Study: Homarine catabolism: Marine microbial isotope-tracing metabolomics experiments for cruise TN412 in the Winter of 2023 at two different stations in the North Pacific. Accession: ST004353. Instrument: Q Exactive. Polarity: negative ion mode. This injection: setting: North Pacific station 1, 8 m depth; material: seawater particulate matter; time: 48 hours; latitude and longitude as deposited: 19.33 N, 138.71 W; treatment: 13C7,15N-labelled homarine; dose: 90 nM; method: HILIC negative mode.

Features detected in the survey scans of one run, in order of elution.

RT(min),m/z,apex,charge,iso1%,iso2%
20.94,212.975,3.2e4,-,-,-
20.94,226.903,2.7e4,-,-,-
20.96,214.081,1.2e5,-,-,-
20.97,108.019,5.1e4,-,-,-
20.97,111.019,5.0e4,-,-,-
20.97,137.035,3.7e4,-,-,-
20.97,117.928,3.6e4,-,-,-
20.97,124.058,2.3e4,-,-,-
21.01,198.966,4.2e4,-,-,-
21.01,148.025,3.4e4,-,-,-
21.01,232.962,3.0e4,-,-,-
21.02,159.067,4.0e4,-,-,-
21.04,61.027,9.5e4,-,-,-
21.04,82.960,3.9e4,-,-,-
21.04,328.925,3.7e4,-,-,-
21.05,61.004,5.2e4,-,-,-
21.05,95.979,3.9e4,-,-,-
21.07,156.939,2.9e4,-,-,-
21.07,178.975,2.9e4,-,-,-
21.13,232.962,3.7e4,-,-,-
21.13,300.979,3.5e4,-,-,-
21.15,78.918,4.1e4,-,-,-
21.15,120.988,4.0e4,-,-,-
21.15,199.170,3.8e4,-,-,-
21.16,139.937,6.4e4,-,-,-
21.16,71.013,5.1e4,-,-,-
21.16,80.916,3.3e4,-,-,-
21.16,226.904,2.9e4,-,-,-
21.18,212.131,4.1e4,-,-,-
21.18,224.930,3.1e4,-,-,-
21.19,124.059,2.7e4,-,-,-
21.21,108.019,3.7e4,-,-,-
21.23,113.023,3.4e4,-,-,-
21.24,159.067,3.8e4,-,-,-
21.26,82.040,5.1e4,-,-,-
21.26,190.943,3.9e4,-,-,-
21.26,212.975,3.2e4,-,-,-
21.26,125.035,3.1e4,-,-,-
21.26,198.954,2.8e4,-,-,-
21.27,92.024,1.2e5,-,-,-
